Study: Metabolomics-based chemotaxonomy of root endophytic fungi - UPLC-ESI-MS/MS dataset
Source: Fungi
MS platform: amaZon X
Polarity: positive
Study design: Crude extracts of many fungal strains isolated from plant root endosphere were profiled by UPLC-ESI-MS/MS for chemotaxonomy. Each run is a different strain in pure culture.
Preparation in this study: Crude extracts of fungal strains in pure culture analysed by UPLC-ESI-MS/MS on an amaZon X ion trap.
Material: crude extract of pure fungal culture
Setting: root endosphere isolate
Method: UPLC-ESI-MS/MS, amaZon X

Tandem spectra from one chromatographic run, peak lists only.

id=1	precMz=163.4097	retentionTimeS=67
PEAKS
107.0216   200 | 117.0017   999 | 119.0827   96 | 121.1363   227 |
135.1156   247 | 142.9584   68 | 144.0682   678 | 147.9892   64 |
160.9238   66
END

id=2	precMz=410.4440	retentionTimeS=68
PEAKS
134.1463   82 | 135.1322   26 | 144.0949   18 | 162.0816   353 |
163.0163   29 | 190.0683   763 | 191.0576   71 | 283.1505   999 |
284.1240   186 | 287.1561   25 | 287.9614   15 | 289.0540   208 |
289.9717   25 | 335.1452   13 | 380.1151   15 | 388.2090   13 |
390.9782   17 | 391.2563   27
END

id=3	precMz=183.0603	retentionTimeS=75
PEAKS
121.0511   58 | 123.0775   117 | 133.1156   59 | 136.9911   30 |
139.0908   22 | 139.9696   60 | 141.9576   137 | 145.0535   38 |
147.0218   47 | 153.0427   203 | 159.8178   94 | 160.0146   146 |
163.0473   999 | 164.1180   13 | 165.0798   416 | 168.8336   14 |
178.1160   30
END

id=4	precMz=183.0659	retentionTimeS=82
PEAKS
105.0477   34 | 107.1466   66 | 119.0524   37 | 121.0212   47 |
135.1027   46 | 139.0848   32 | 139.9281   70 | 141.9852   158 |
147.1674   55 | 153.1409   102 | 159.1389   75 | 159.8912   333 |
163.0616   999 | 163.9997   121 | 165.1179   214 | 166.0210   84 |
170.9573   29 | 174.1155   39
END

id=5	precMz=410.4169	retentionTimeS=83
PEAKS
119.1089   15 | 134.1244   92 | 144.0771   30 | 155.9681   16 |
162.1300   371 | 163.1034   42 | 190.0546   619 | 191.0788   59 |
283.1345   999 | 284.1371   178 | 285.1292   30 | 288.0598   18 |
289.1022   269 | 289.8213   15 | 290.1136   18 | 312.1185   14 |
336.2839   20 | 391.0132   21
END

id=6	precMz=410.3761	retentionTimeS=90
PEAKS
134.1147   90 | 162.0762   412 | 162.9846   13 | 185.1413   15 |
190.0675   669 | 191.0234   49 | 283.1338   999 | 284.1675   202 |
288.2437   31 | 289.0863   181 | 290.0446   37 | 365.0656   17 |
369.3627   17 | 379.1807   15 | 387.9470   19 | 391.1007   26 |
393.0501   23 | 398.1849   13
END

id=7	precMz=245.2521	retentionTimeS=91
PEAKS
120.1209   999 | 144.1026   359 | 147.0975   172 | 149.9590   170 |
172.1782   191 | 173.1145   288 | 183.0686   231 | 187.1155   217 |
189.1435   150 | 198.9774   341 | 199.8846   144 | 203.9447   194 |
212.9021   191 | 215.2693   179 | 217.0666   618 | 225.0294   305 |
225.9806   276 | 227.1443   748
END

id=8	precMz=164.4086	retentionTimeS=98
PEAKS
106.9264   76 | 116.9317   500 | 120.0845   208 | 121.0528   412 |
134.1785   174 | 135.0140   247 | 136.0217   999 | 137.9887   104 |
144.8686   247 | 145.0618   221 | 145.9593   367 | 146.9804   254 |
153.0930   730
END

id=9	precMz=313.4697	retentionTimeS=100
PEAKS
131.0777   375 | 151.0807   478 | 163.1898   532 | 172.2159   426 |
211.1019   384 | 227.1888   754 | 239.8892   370 | 243.9878   517 |
253.0271   871 | 265.9195   575 | 267.0851   739 | 267.9940   712 |
269.1954   443 | 283.9590   461 | 289.9071   376 | 294.0829   583 |
295.1400   999 | 299.9395   720
END

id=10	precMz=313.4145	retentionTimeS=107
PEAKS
123.0135   999 | 159.0625   577 | 173.1492   838 | 187.0219   349 |
191.0508   362 | 212.9926   345 | 219.0672   303 | 227.1694   403 |
228.0702   510 | 257.1231   910 | 267.1408   935 | 284.0765   346 |
286.9535   367 | 289.9814   379 | 294.1199   755 | 295.2144   873 |
296.0370   377 | 299.9767   934
END

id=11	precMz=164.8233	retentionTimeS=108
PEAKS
117.1485   999 | 122.9906   92 | 135.0220   196 | 145.0228   259 |
145.8332   36 | 146.0247   95 | 153.0542   478 | 162.8967   47
END

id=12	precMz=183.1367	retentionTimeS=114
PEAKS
108.0216   73 | 123.0241   82 | 127.1468   28 | 135.1776   74 |
136.1760   54 | 137.0246   163 | 138.9501   34 | 139.9460   57 |
141.9256   280 | 145.1069   149 | 153.0179   149 | 157.8970   46 |
159.9367   182 | 161.8104   33 | 163.1284   999 | 163.9866   128 |
165.0899   314 | 180.8971   67
END

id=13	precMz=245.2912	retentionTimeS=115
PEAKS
120.1206   999 | 125.0531   188 | 130.0563   180 | 139.9591   155 |
143.9538   520 | 159.0567   214 | 182.9645   424 | 183.9278   156 |
187.0742   162 | 199.1898   342 | 202.8811   177 | 214.9539   464 |
217.1031   823 | 225.0685   232 | 226.0931   375 | 226.9673   516 |
228.0686   410 | 229.1673   198
END

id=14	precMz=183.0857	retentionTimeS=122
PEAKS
107.0731   78 | 121.1093   182 | 123.1003   341 | 124.9909   77 |
134.9904   116 | 139.1534   221 | 141.9805   400 | 142.8345   56 |
147.0197   130 | 153.0836   254 | 159.9396   654 | 160.9981   45 |
163.0117   999 | 163.9702   454 | 165.0844   354 | 165.9275   63 |
170.0518   157 | 171.0529   119
END

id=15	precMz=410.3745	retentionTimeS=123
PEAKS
134.1280   117 | 144.0182   21 | 162.0896   338 | 163.0932   40 |
190.0274   677 | 191.0364   70 | 283.1446   999 | 284.1248   169 |
285.1465   17 | 288.9198   156 | 289.1607   124 | 289.8503   21 |
296.0667   20 | 323.9636   16 | 379.1647   26 | 380.2832   21 |
382.0206   58 | 383.0404   19
END

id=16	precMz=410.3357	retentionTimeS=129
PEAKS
134.1223   114 | 162.0739   344 | 163.1220   33 | 190.0532   643 |
191.0099   88 | 283.1663   999 | 284.1380   218 | 287.1132   45 |
288.2645   30 | 289.1038   270 | 290.1046   28 | 378.2020   32 |
379.0885   25 | 382.0375   50 | 382.9756   28 | 391.3037   24 |
392.1632   21 | 393.2340   31
END

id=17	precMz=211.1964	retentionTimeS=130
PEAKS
127.1092   168 | 133.1141   370 | 134.9903   297 | 142.0841   170 |
145.0846   151 | 147.1152   153 | 149.0480   444 | 151.0954   567 |
152.9589   128 | 176.1779   119 | 181.2124   108 | 182.0424   109 |
183.1384   515 | 190.1784   144 | 191.0140   999 | 191.9135   546 |
193.0518   493 | 193.8965   152
END

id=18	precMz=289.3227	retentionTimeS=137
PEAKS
100.1399   260 | 121.1448   59 | 134.0705   608 | 135.0836   63 |
149.1155   91 | 159.0570   204 | 177.0145   100 | 197.9673   190 |
202.1456   151 | 230.0132   178 | 248.9285   65 | 253.1101   129 |
258.0186   141 | 259.9609   68 | 261.1233   999 | 269.9647   107 |
271.0265   174 | 271.2198   95
END

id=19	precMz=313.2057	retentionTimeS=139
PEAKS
109.1410   313 | 111.0539   490 | 195.1258   251 | 219.0636   303 |
226.1597   294 | 227.1509   253 | 257.1671   274 | 261.1531   357 |
267.1710   338 | 275.2722   404 | 277.0731   504 | 293.1268   581 |
293.3288   255 | 294.0948   251 | 295.0511   999 | 296.0782   271 |
297.1150   383 | 299.9850   329
END

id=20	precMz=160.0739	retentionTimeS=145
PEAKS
114.9351   216 | 128.8685   73 | 132.1142   39 | 139.9858   11 |
141.9295   999
END

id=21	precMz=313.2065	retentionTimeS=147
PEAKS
101.0844   191 | 123.1199   231 | 136.0816   197 | 179.9905   184 |
183.1122   210 | 227.0929   267 | 243.1907   285 | 250.9854   365 |
253.1817   220 | 257.2631   395 | 264.9923   268 | 267.2295   434 |
283.9784   253 | 285.1078   189 | 293.2225   602 | 293.9694   284 |
294.2523   409 | 295.1195   999
END

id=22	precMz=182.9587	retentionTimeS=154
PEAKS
111.1467   68 | 121.1599   244 | 123.0529   44 | 125.0219   60 |
135.1039   306 | 138.9892   33 | 139.8897   50 | 141.9319   134 |
142.0938   12 | 158.0099   104 | 159.9524   139 | 163.0797   999 |
164.0772   447 | 164.9462   270 | 165.1758   149
END

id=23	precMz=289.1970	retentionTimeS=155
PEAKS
134.1345   583 | 141.0857   82 | 177.1347   112 | 197.0182   93 |
198.0789   205 | 202.1291   111 | 211.0121   321 | 229.9707   86 |
230.2048   98 | 235.0302   130 | 241.0282   97 | 253.1782   80 |
261.0969   999 | 261.2593   193 | 266.0533   78 | 269.0394   125 |
270.0811   120 | 271.0363   572
END

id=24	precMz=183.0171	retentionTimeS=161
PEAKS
107.0213   122 | 109.1113   268 | 119.1157   72 | 121.0796   108 |
123.0576   351 | 124.9291   105 | 135.0109   210 | 137.1081   193 |
137.8320   204 | 138.0287   144 | 139.0789   267 | 141.9453   742 |
145.1010   115 | 159.8288   313 | 163.0229   999 | 163.8450   422 |
164.0250   168 | 171.0160   160
END

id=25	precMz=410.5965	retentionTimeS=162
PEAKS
134.0759   47 | 156.0972   22 | 162.0997   284 | 163.1391   36 |
190.0453   596 | 191.0798   80 | 279.0040   20 | 283.1682   999 |
284.1588   208 | 285.1389   50 | 288.1013   17 | 288.9988   216 |
289.1611   46 | 289.8124   22 | 312.0511   23 | 363.9641   18 |
391.0461   32 | 392.0265   28
END

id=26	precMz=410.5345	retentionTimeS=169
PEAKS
134.1475   81 | 162.0471   317 | 163.0973   36 | 190.0406   691 |
191.0250   75 | 283.1482   999 | 284.1665   198 | 288.2869   22 |
289.0797   278 | 289.8683   18 | 290.0639   34 | 321.9601   18 |
365.2664   16 | 379.1502   16 | 384.0099   15 | 392.1385   22 |
393.1720   27 | 397.2645   14
END

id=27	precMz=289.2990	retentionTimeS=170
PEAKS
134.0980   455 | 142.0400   54 | 158.9447   54 | 198.1022   63 |
202.1483   85 | 211.0384   185 | 225.0216   53 | 227.1636   77 |
230.1998   224 | 239.9277   47 | 243.0529   71 | 261.1528   999 |
262.1151   78 | 265.9594   43 | 269.1385   147 | 270.0674   91 |
271.0430   172 | 271.8465   41
END

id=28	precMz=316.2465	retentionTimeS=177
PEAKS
102.1373   999 | 103.1271   88 | 114.9590   41 | 123.1533   290 |
128.1208   53 | 133.0588   80 | 171.0809   62 | 184.1397   49 |
203.0985   41 | 241.0483   52 | 255.0849   41 | 280.1517   44 |
289.0198   50 | 296.0091   108 | 297.1227   128 | 298.0806   94 |
299.0288   95 | 306.1157   53
END

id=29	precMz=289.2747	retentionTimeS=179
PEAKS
100.1281   81 | 131.9905   128 | 134.0577   520 | 144.0228   73 |
159.0602   93 | 159.9955   72 | 177.0673   173 | 189.8863   135 |
198.0751   259 | 202.1823   110 | 229.1275   122 | 230.1339   279 |
243.9908   98 | 261.1505   999 | 269.0779   206 | 270.0974   333 |
271.0645   290 | 272.1902   180
END

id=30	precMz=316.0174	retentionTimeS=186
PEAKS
115.1254   271 | 123.1616   387 | 133.0439   246 | 143.0529   265 |
228.0840   255 | 230.2062   320 | 255.1981   270 | 268.3014   279 |
269.0360   306 | 269.9786   333 | 281.2416   279 | 284.1658   269 |
293.9124   388 | 296.0389   680 | 297.1039   999 | 298.1643   395 |
299.0453   403 | 299.9928   721
END

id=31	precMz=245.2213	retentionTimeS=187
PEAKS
120.0988   858 | 144.0587   277 | 171.1644   174 | 172.9904   159 |
175.8969   193 | 183.1029   999 | 185.0844   212 | 198.9900   347 |
200.0744   230 | 207.1231   201 | 214.9906   151 | 217.0846   399 |
217.7718   146 | 222.0916   296 | 225.1372   721 | 225.8491   231 |
227.0470   313 | 228.1213   226
END

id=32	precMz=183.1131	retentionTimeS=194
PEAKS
109.1045   133 | 111.0531   68 | 121.1084   227 | 122.0211   80 |
122.9773   400 | 125.1603   87 | 128.1467   152 | 135.0761   149 |
139.0185   111 | 139.8939   167 | 142.0032   382 | 145.0219   122 |
151.0833   147 | 153.0580   179 | 159.8607   221 | 163.0328   999 |
164.0995   327 | 165.0762   404
END

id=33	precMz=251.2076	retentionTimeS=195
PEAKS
138.9709   23 | 161.1097   84 | 171.1781   26 | 173.0905   158 |
185.0484   29 | 187.0429   118 | 190.0697   40 | 191.0648   30 |
192.0785   26 | 203.0258   54 | 204.9789   25 | 206.1338   26 |
215.0382   483 | 217.1428   22 | 221.0195   26 | 231.1102   117 |
232.1121   293 | 233.0088   999
END

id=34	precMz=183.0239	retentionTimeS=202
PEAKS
109.0524   150 | 111.1003   139 | 121.0847   66 | 123.0368   616 |
125.1469   106 | 135.1354   58 | 138.0858   96 | 139.0874   48 |
141.8991   290 | 145.1452   164 | 151.1335   151 | 153.0217   186 |
157.9278   134 | 159.8656   111 | 163.0301   999 | 163.9567   832 |
165.0833   279 | 170.9914   179
END

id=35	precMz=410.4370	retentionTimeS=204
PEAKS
134.1615   84 | 156.1020   35 | 162.0596   329 | 163.0904   58 |
190.0405   681 | 191.0291   69 | 283.1425   999 | 284.1672   212 |
288.1358   21 | 289.0786   257 | 289.8390   24 | 290.0895   25 |
336.1145   51 | 366.0870   21 | 391.0932   63 | 392.1066   31 |
392.3444   23 | 393.0679   39
END

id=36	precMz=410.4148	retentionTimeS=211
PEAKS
134.1001   67 | 162.1064   325 | 163.1309   39 | 190.0360   612 |
191.0433   62 | 283.1629   999 | 284.1726   176 | 289.0408   176 |
289.2136   31 | 289.9716   39 | 363.9938   34 | 379.2192   36 |
381.0362   53 | 382.0378   847 | 383.0283   422 | 384.0399   81 |
391.1145   66 | 391.9285   35
END

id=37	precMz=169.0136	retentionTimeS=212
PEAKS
129.0565   100 | 131.0213   275 | 149.0160   999 | 153.0211   401
END

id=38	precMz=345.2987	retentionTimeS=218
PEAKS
169.0486   266 | 170.0333   28 | 299.0972   12 | 313.0590   999 |
314.0784   170 | 325.2381   13 | 325.9690   16 | 327.1012   88 |
328.0420   21
END

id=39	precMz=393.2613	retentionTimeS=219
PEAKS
149.0071   45 | 216.0616   284 | 217.0963   68 | 221.7718   40 |
246.1179   37 | 267.1901   41 | 268.2356   50 | 269.1201   43 |
300.0701   999 | 301.1006   146 | 333.1911   42 | 343.1288   58 |
348.9023   60 | 361.0880   182 | 362.1277   69 | 374.1246   39 |
375.0667   315 | 376.2085   101
END

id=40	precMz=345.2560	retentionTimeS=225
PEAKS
169.0435   91 | 170.1208   13 | 187.2416   13 | 196.1156   65 |
197.1081   94 | 243.1356   26 | 244.1160   34 | 245.1390   12 |
285.0646   12 | 298.1424   14 | 301.0446   11 | 313.0708   999 |
314.0837   150 | 324.9913   14 | 325.2063   20 | 326.0930   62 |
327.0747   115 | 328.0793   51
END

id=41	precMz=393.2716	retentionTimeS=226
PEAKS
136.0288   143 | 148.9800   186 | 195.1619   133 | 211.0824   108 |
216.1144   320 | 260.0676   110 | 268.1672   300 | 269.1448   211 |
279.0772   152 | 300.0697   999 | 301.0786   85 | 350.1277   110 |
351.0647   131 | 361.0297   170 | 374.0842   330 | 375.0404   435 |
375.8701   127 | 376.1135   326
END

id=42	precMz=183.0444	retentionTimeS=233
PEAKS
108.0508   27 | 111.0216   107 | 123.1047   192 | 124.9427   73 |
135.0697   230 | 137.0013   242 | 139.1148   46 | 139.8339   44 |
140.1481   120 | 141.1466   44 | 141.9466   215 | 147.0538   30 |
155.0517   23 | 163.0895   999 | 163.8031   95 | 164.9278   83 |
165.1896   75
END

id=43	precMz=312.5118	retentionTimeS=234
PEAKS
122.9399   174 | 145.0574   999 | 177.0294   847 | 185.0611   153 |
187.9972   899 | 209.0549   183 | 227.1389   164 | 266.8716   149 |
267.0964   245 | 275.0216   275 | 277.0513   153 | 281.1080   195 |
291.8505   150 | 292.7603   208 | 293.1514   416 | 294.1492   567 |
295.1040   381 | 300.0401   151
END

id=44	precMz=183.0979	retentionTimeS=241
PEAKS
121.0900   26 | 122.9889   14 | 125.0853   119 | 134.9617   17 |
137.0885   53 | 139.1048   69 | 141.9517   67 | 145.1485   16 |
159.8814   149 | 163.0417   999 | 163.9189   52 | 165.0832   16 |
165.9594   28 | 180.8940   48 | 181.1592   17
END

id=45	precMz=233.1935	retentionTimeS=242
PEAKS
121.0863   999 | 123.1012   322 | 130.9279   193 | 160.1103   283 |
170.9906   163 | 173.1168   488 | 177.9909   350 | 187.1511   345 |
188.1469   336 | 189.1552   344 | 189.9818   172 | 195.0675   220 |
203.0639   169 | 203.9529   154 | 213.1183   843 | 214.0063   412 |
214.9574   420 | 215.1697   261
END

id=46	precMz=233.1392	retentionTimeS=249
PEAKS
111.0585   94 | 119.1144   150 | 121.0832   531 | 121.9911   110 |
156.9909   281 | 161.0686   910 | 171.2129   163 | 173.0713   500 |
175.0565   381 | 183.0186   129 | 187.1097   535 | 189.0247   248 |
195.9596   88 | 203.0941   383 | 204.0415   154 | 213.0882   999 |
214.0219   257 | 215.1138   998
END

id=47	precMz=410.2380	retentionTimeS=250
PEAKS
134.0901   95 | 162.0770   272 | 190.0369   627 | 191.0364   74 |
283.1409   999 | 284.1415   203 | 288.7485   70 | 289.1113   245 |
324.0951   38 | 345.0403   50 | 345.9951   48 | 347.0641   40 |
365.0632   38 | 379.1956   37 | 390.1341   43 | 391.0948   66 |
392.0446   81 | 393.1901   68
END

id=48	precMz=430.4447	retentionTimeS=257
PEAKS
249.1304   317 | 251.0216   189 | 267.1239   623 | 367.0759   245 |
394.1922   215 | 397.1793   232 | 398.2397   556 | 398.7793   214 |
399.1823   301 | 400.1226   210 | 403.8100   287 | 410.0584   200 |
410.9594   712 | 411.1419   333 | 412.2441   999 | 413.0596   943 |
413.9884   228 | 414.2940   364
END

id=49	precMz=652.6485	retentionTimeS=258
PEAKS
244.0742   874 | 245.0348   99 | 311.1433   53 | 323.0382   52 |
385.0131   61 | 409.2897   73 | 440.1999   999 | 441.2214   235 |
589.0014   145 | 591.0062   65 | 604.9183   57 | 605.9879   73 |
608.0665   66 | 615.7927   75 | 632.9157   121 | 633.0900   51 |
634.0511   92 | 635.0802   61
END

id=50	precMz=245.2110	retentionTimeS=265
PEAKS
103.0584   29 | 120.1048   999 | 131.0874   53 | 167.1600   64 |
172.0433   43 | 172.9281   49 | 183.0409   50 | 184.9537   49 |
187.1114   37 | 196.9301   48 | 199.0805   59 | 199.9841   44 |
205.0843   30 | 216.0842   45 | 217.0615   792 | 225.0593   39 |
226.1036   101 | 227.0737   167
END

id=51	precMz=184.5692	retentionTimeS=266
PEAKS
109.1149   74 | 111.0525   71 | 122.9299   156 | 137.1582   159 |
141.9312   105 | 147.1321   369 | 147.8643   28 | 155.1758   81 |
159.9720   160 | 164.0082   153 | 165.0942   999 | 165.9902   45 |
173.9583   28
END

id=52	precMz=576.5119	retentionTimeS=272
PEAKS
178.0599   36 | 183.1622   289 | 211.1163   555 | 212.1819   37 |
223.1700   80 | 251.1279   746 | 252.1383   110 | 326.1649   875 |
327.1752   140 | 392.1544   60 | 433.3270   43 | 439.0894   117 |
439.3379   46 | 461.2344   999 | 462.2284   308 | 463.2290   34 |
557.1337   34 | 558.3588   43
END

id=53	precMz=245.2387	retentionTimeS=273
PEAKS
120.0818   423 | 143.1550   131 | 163.0548   94 | 171.1053   122 |
172.9850   282 | 181.1782   133 | 184.1211   121 | 187.0805   225 |
197.0330   109 | 199.1376   367 | 207.0228   208 | 207.2302   148 |
209.1159   205 | 215.0427   305 | 217.0896   999 | 224.9831   268 |
226.0412   428 | 227.0657   552
END

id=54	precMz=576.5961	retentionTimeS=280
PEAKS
183.0817   147 | 211.0909   325 | 223.1115   67 | 251.1334   471 |
252.1253   139 | 326.1793   840 | 327.1696   161 | 439.2174   92 |
461.2425   999 | 462.2173   213 | 512.0597   83 | 513.1158   72 |
514.0751   75 | 540.0341   87 | 557.1135   91 | 558.0277   159 |
559.0362   203 | 560.0574   105
END

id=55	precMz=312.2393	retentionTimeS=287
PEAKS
117.0993   149 | 121.0720   100 | 137.0697   82 | 143.0375   187 |
145.0742   999 | 146.0247   77 | 162.0041   116 | 176.0801   132 |
177.0372   885 | 178.0219   64 | 188.0623   267 | 192.0699   128 |
218.0313   254 | 267.0872   86 | 268.0850   85 | 280.0029   74 |
293.1608   94 | 295.0648   106
END

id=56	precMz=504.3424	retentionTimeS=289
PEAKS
229.1159   228 | 309.1351   166 | 343.1096   164 | 398.1427   176 |
405.2069   192 | 433.2246   236 | 443.0937   187 | 457.1971   154 |
458.0935   230 | 459.1562   360 | 467.1447   244 | 468.1024   160 |
469.2092   195 | 471.6921   154 | 485.1486   570 | 486.1000   552 |
487.1837   999 | 488.1475   475
END

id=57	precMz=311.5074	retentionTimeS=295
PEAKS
143.0196   179 | 145.1123   206 | 162.1562   312 | 171.1469   185 |
177.0264   472 | 181.0904   178 | 188.0804   373 | 211.9895   199 |
243.0278   220 | 244.1154   216 | 251.9362   175 | 268.0423   343 |
274.2235   293 | 275.1747   839 | 277.0875   411 | 279.9450   210 |
293.1830   999 | 294.0615   459
END

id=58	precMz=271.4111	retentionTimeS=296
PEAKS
137.0093   28 | 147.1245   25 | 149.1824   58 | 153.0928   59 |
155.0461   118 | 167.0960   182 | 175.1134   36 | 185.0555   98 |
187.1950   25 | 189.1190   32 | 193.1117   41 | 205.1295   107 |
207.1579   95 | 217.2140   119 | 223.1245   537 | 235.1198   999 |
236.0972   80 | 253.1071   524
END

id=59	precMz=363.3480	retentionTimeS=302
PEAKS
107.0844   34 | 155.0484   29 | 217.0266   41 | 246.1159   26 |
250.9970   257 | 252.1404   56 | 271.2098   31 | 276.0960   46 |
283.1814   36 | 301.1193   486 | 302.1333   56 | 319.1549   225 |
320.2091   43 | 327.1166   65 | 344.1123   32 | 345.1185   999 |
346.1072   125 | 346.3854   44
END

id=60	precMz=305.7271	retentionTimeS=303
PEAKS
165.1842   12 | 167.0678   10 | 240.9649   96 | 241.9971   16 |
242.9365   26 | 243.1269   15 | 244.1346   13 | 259.1400   136 |
260.1414   22 | 261.0781   33 | 271.1712   58 | 274.9567   999 |
275.9934   99 | 276.9580   172 | 287.1196   55
END

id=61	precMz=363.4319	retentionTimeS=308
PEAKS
251.0634   133 | 281.9908   51 | 299.1335   49 | 300.1737   64 |
301.1013   406 | 302.1025   55 | 317.0847   128 | 318.0777   125 |
319.1497   302 | 320.0753   96 | 326.9763   72 | 327.2322   43 |
343.0620   52 | 344.0830   82 | 345.1326   999 | 346.1031   196 |
347.1661   52 | 361.0974   45
END

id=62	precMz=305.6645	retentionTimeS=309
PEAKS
119.1549   22 | 161.1045   42 | 167.0262   42 | 199.0934   21 |
240.9319   65 | 243.0277   16 | 243.2484   17 | 259.1414   234 |
260.1530   17 | 261.1695   74 | 273.1365   67 | 274.9528   999 |
275.9306   70 | 276.7810   17 | 277.0442   26 | 286.1232   40 |
287.1248   158 | 288.0891   39
END

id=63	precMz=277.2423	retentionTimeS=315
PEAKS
121.0594   60 | 123.0893   109 | 135.0914   21 | 147.0446   14 |
163.1326   39 | 167.0430   104 | 173.0818   14 | 179.0264   31 |
181.1293   22 | 187.0952   16 | 201.1990   11 | 215.2257   27 |
231.1171   999 | 232.0987   142 | 233.0980   82 | 241.0751   19 |
257.1174   33 | 259.1290   48
END

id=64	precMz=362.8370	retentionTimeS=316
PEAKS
167.0216   46 | 273.0845   64 | 274.0783   44 | 275.0851   213 |
276.0481   36 | 279.0559   42 | 299.1411   307 | 300.0256   56 |
301.1980   82 | 303.0782   42 | 317.1005   999 | 318.1321   110 |
319.1230   116 | 326.2193   107 | 343.1247   312 | 344.0233   40 |
345.1427   166 | 346.1585   60
END

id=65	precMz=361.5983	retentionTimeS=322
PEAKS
190.0843   51 | 192.0913   42 | 213.2056   43 | 235.0547   41 |
242.1155   53 | 273.0541   89 | 299.0871   216 | 300.2042   67 |
301.1565   66 | 317.0676   999 | 318.0756   189 | 319.0588   203 |
325.0974   114 | 327.2019   54 | 332.1017   41 | 343.1252   268 |
344.1637   138 | 345.1153   503
END

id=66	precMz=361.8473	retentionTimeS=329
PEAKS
163.0678   69 | 230.1467   91 | 254.0532   141 | 275.9851   74 |
303.0269   215 | 312.0532   97 | 317.1306   898 | 318.1685   75 |
319.0769   999 | 325.7407   97 | 326.7047   121 | 331.1783   107 |
332.2987   84 | 333.2444   79 | 343.1413   348 | 344.0659   113 |
345.1083   418 | 351.2144   66
END

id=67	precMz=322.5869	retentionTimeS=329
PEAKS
121.0777   46 | 123.0577   45 | 135.1151   52 | 165.0867   999 |
166.0619   40 | 167.0562   71 | 175.0861   65 | 211.0456   582 |
223.0565   56 | 259.1226   379 | 261.1937   103 | 275.1345   146 |
277.1356   130 | 279.1680   112 | 287.0925   113 | 303.0674   182 |
304.1262   48 | 305.0983   525
END

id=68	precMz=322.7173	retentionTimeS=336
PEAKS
123.1616   57 | 135.0818   63 | 165.0969   960 | 166.0708   97 |
211.0334   999 | 212.0398   64 | 241.1151   79 | 257.1029   69 |
259.1635   200 | 261.1327   78 | 275.1279   272 | 276.0991   70 |
277.1230   173 | 279.2543   72 | 287.1970   108 | 303.1152   468 |
304.1096   62 | 305.1292   447
END

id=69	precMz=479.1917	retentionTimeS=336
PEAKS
251.0709   228 | 291.0982   44 | 319.0099   34 | 327.1003   44 |
343.1384   140 | 344.1501   51 | 345.1318   919 | 346.1536   163 |
359.1318   55 | 361.1456   999 | 362.1235   180 | 363.1353   157 |
375.0800   96 | 409.1307   58 | 417.3056   39 | 423.1928   37 |
441.2580   45 | 459.1737   95
END

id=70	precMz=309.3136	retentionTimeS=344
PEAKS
105.1219   339 | 145.1036   292 | 159.1195   249 | 161.0925   999 |
162.0991   182 | 165.1466   212 | 173.0630   182 | 175.1835   315 |
185.1423   384 | 187.0533   347 | 203.1077   331 | 221.0959   275 |
227.1234   210 | 229.1724   465 | 245.0863   222 | 263.1914   259 |
273.1160   800 | 291.1358   641
END

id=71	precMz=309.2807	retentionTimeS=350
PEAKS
121.1159   188 | 145.1286   222 | 147.1497   250 | 159.0925   199 |
161.1632   999 | 165.1375   181 | 173.1373   247 | 175.1624   232 |
185.1313   364 | 187.1328   228 | 203.1109   263 | 221.1218   264 |
227.1700   310 | 229.1862   627 | 245.1936   377 | 263.1699   381 |
273.1697   674 | 291.1737   562
END

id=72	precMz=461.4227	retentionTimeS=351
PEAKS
247.0585   75 | 283.1774   100 | 301.1687   298 | 327.1259   83 |
343.1297   999 | 344.1110   138 | 345.1465   460 | 397.0326   48 |
401.2011   490 | 407.2519   47 | 417.2172   41 | 419.1997   429 |
423.2445   59 | 425.2350   94 | 441.2547   120 | 442.3139   78 |
443.2431   85 | 445.1413   81
END

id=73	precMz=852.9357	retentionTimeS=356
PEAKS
347.1887   11 | 379.1981   21 | 380.3297   26 | 381.2897   11 |
398.3489   232 | 399.2953   55 | 560.3911   34 | 561.3798   31 |
706.4427   999 | 706.9663   11 | 707.3889   465 | 708.3727   149 |
832.2493   11 | 833.2565   32 | 834.1954   11
END

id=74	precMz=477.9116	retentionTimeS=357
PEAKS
277.1344   25 | 343.1245   479 | 344.1177   93 | 345.1421   440 |
346.1385   51 | 359.1416   101 | 360.1356   29 | 361.1194   999 |
362.1061   72 | 378.0613   47 | 379.1092   35 | 407.1039   23 |
422.2210   24 | 440.2892   49 | 441.1856   75 | 458.3115   74 |
459.2356   115 | 461.1028   36
END
